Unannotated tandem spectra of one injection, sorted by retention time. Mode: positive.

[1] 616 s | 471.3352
# Large [over 25%]
471.3296
# Medium [5 to 25%]
147.1170,222.9660,358.9090,378.9271,469.2677,469.5523
# Small [up to 5%]
133.0863,243.1286,360.9215,388.1295,427.2544,438.3595,468.3139,468.3447,468.5486,469.1873,469.3107,469.3511

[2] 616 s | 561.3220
# Large [over 25%]
559.3803,559.5213,561.3221
# Medium [5 to 25%]
515.3215,533.9349,559.2915
# Small [up to 5%]
89.0571,226.9606,244.0902,282.2804,559.1769

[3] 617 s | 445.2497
# Large [over 25%]
138.0685,367.9282,399.2377,429.1539,443.2984,443.3362
# Medium [5 to 25%]
96.0860,119.1413,125.0633,217.0783,299.1322,299.1576,307.0005,371.2213,378.9926,398.2857,399.1695,400.0122,400.2320,442.4499,443.1390

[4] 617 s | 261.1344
# Large [over 25%]
90.9763,160.0259,218.1381

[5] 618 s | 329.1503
# Large [over 25%]
80.9455,90.9747,159.0378,159.9678,197.1260,207.1242,225.1096,268.2517,283.1567,327.1942,327.3897

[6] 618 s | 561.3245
# Large [over 25%]
559.3817,559.5215,561.3250
# Medium [5 to 25%]
226.9517,469.3102,515.3179,558.3975
# Small [up to 5%]
186.9951,190.9058,264.2581,298.9672,494.9336,522.9734,559.2544

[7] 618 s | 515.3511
# Large [over 25%]
515.3536
# Medium [5 to 25%]
226.9477,283.2625,358.9540,394.9723,458.2336,513.4969
# Small [up to 5%]
174.9334,185.1355,288.6924,320.1373,320.8634,327.1808,348.9477,369.2315,483.2651,512.4885

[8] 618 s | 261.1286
# Large [over 25%]
261.1292
# Medium [5 to 25%]
101.7276,244.0606,244.1182

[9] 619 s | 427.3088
# Large [over 25%]
427.3026
# Medium [5 to 25%]
80.9473,90.9758,189.0483,191.0112,357.9889,363.0030,365.2249,382.3053,425.2863,425.3419
# Small [up to 5%]
226.9539,359.2059,383.2272,386.9651

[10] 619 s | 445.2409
# Large [over 25%]
445.2384
# Medium [5 to 25%]
337.9573,399.2314,443.2939,443.3334
# Small [up to 5%]
87.0460,140.0647,145.0425,147.1140,233.0172,253.1441,344.2147,398.8804,398.9106,443.0982,443.2195,443.2497

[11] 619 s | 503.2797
# Large [over 25%]
503.2811
# Medium [5 to 25%]
400.2476,436.9754,457.2752,501.3400,501.5143
# Small [up to 5%]
130.9637,168.0599,350.2694,387.2395,411.2708,436.0072,437.0292,437.2285,462.2154,501.6085

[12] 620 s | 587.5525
# Large [over 25%]
587.5519
# Medium [5 to 25%]
121.0655,132.0886,216.1096,226.9539,243.2796,272.9938,284.9981,291.0200,299.1738,301.1203,309.1282,361.0703,416.7724,451.0956,453.3484,455.9826,538.9703,558.0405,569.3903,584.3918,585.0232,585.5763,586.0361
# Small [up to 5%]
294.9814

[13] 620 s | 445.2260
# Large [over 25%]
399.2360,442.3149,443.2943,443.3268
# Medium [5 to 25%]
101.0562,133.0974,136.0087,162.9945,213.8731,233.1764,234.0784,275.0677,307.3012,312.0181,353.2614,370.0154,378.9402,386.1936,443.3676

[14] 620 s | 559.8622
# Large [over 25%]
515.3198
# Medium [5 to 25%]
157.1182,188.1057,206.1392,260.7742,263.1356,270.3136,294.9700,388.9258,415.2264,416.9286,457.2783,458.2673,472.7806,525.0935,555.9720,556.4908,556.5447,556.8785,557.1005,557.3643,557.4371,558.3586,559.8605

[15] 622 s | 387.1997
# Large [over 25%]
385.2553,387.1984
# Medium [5 to 25%]
341.1962,385.2952
# Small [up to 5%]
137.0726,177.1112,249.1555,255.1155,319.0850,342.1922,348.9826

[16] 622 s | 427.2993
# Large [over 25%]
427.3030
# Medium [5 to 25%]
90.9829,125.0325,176.0640,198.0114,233.1536,357.0370,377.1217,425.2694,425.3802
# Small [up to 5%]
425.3229

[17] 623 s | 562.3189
# Large [over 25%]
559.3730,559.5160,560.3864
# Medium [5 to 25%]
226.9324,282.2782,358.9580,394.9449,415.2330,429.2862,457.2698,458.2820,459.2769,465.0064,483.0061,515.3269,558.3456,559.1938,560.1075,560.5148
# Small [up to 5%]
95.0876,158.9586,294.9364,343.2175,396.9909,397.2436,406.1246,473.2857,516.3242,559.8590

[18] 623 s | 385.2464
# Large [over 25%]
341.1877,383.2788
# Medium [5 to 25%]
123.0806,128.1104,168.0690,207.0952,216.9238,216.9835,295.1998,318.9973,323.1354,327.3303,331.8058,383.3159,383.4441

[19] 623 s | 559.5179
# Large [over 25%]
559.5205
# Medium [5 to 25%]
87.0425,457.2714,509.9288,515.3247,556.3911,557.3680
# Small [up to 5%]
90.9786,115.0744,196.9482,253.1404,257.9026,270.3277,285.1290,350.8176,401.2101,488.9370,556.2687

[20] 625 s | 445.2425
# Large [over 25%]
443.3340,445.2414
# Medium [5 to 25%]
107.9645,373.2467,399.2344,443.1890,443.2989
# Small [up to 5%]
80.9476,153.1180,162.1030,216.9293,285.1332,317.1524,337.2581,385.2446,400.2347,442.9593

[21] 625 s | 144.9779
# Large [over 25%]
121.9652,131.9619,144.9817

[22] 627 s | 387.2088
# Large [over 25%]
341.1924,385.2571
# Medium [5 to 25%]
91.9781,95.0935,119.0829,179.1002,190.9673,204.1292,209.0396,244.0907,269.0055,276.7329,318.1707,321.0908,341.2349,348.9882,385.1715,385.4548

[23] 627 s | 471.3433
# Large [over 25%]
132.9877,133.0840,191.9236,208.8902,235.0036,237.0136,249.0749,301.1587,327.1803,343.0287,369.1355,378.1923,381.8852,401.0000,424.3183,468.2423,468.5023,469.1665,469.2272,469.3037

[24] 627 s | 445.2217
# Large [over 25%]
90.9771,399.2393,426.8933,443.2999,443.3279
# Medium [5 to 25%]
158.9601,239.1234,279.9827,287.0905,309.8770,378.9848,404.9724,439.7791,439.9663,442.3124,443.0135,443.1968

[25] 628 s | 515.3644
# Large [over 25%]
515.3572
# Medium [5 to 25%]
433.1136
# Small [up to 5%]
213.1050,217.0456,242.8461,283.2589,290.8267,344.9722,351.2206,375.8784,392.2007,409.8364,432.9597,436.9786,469.3081,469.3434,478.2489,479.3317,493.4563,512.5015,513.2512,513.3229,513.3755,513.4744

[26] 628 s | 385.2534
# Large [over 25%]
341.1934,383.2362,383.2747
# Medium [5 to 25%]
80.9483,121.1049,175.1374,184.8896,203.1780,217.9729,225.0822,338.3349,368.0808,382.9756,383.3188

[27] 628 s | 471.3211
# Large [over 25%]
133.0985,134.0827,177.1088,183.0589,187.0326,216.9144,218.2121,229.0406,248.1662,283.1534,301.9468,384.3573,386.9850,442.2231,468.5260,469.1779,469.2452,469.3019,469.3559,469.4060,469.5548
# Medium [5 to 25%]
468.4805

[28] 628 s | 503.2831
# Large [over 25%]
503.2782
# Medium [5 to 25%]
242.1034,265.0157,437.2170,457.2824,500.4805,501.3401,501.3818
# Small [up to 5%]
169.0749,198.0183,224.0549,231.0265,288.9400,290.1581,367.1671,401.2367,412.2786,415.2231,439.1848,458.2476,458.2859,459.2761,500.1994,500.9626,501.3065

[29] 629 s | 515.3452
# Large [over 25%]
90.9761,174.9510,243.9366,284.2688,284.7617,316.0797,353.2097,392.1908,471.3276,474.9774,484.3758,485.3723,512.3868,512.5416,513.3262,513.3730,513.5386

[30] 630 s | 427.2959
# Large [over 25%]
427.3013
# Medium [5 to 25%]
141.1380,175.9986,185.0862,189.0535,425.2889
# Small [up to 5%]
90.9778,121.0783,134.0188,184.8915,197.0751,323.1534,334.0126,361.1611,380.2419,380.3152,383.9789,384.2680,387.3878,425.2005,425.2295

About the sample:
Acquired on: maXis
Study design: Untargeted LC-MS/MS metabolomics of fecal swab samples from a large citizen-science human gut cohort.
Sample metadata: run type: blank
Data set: AmericanGut3K dataset
Repository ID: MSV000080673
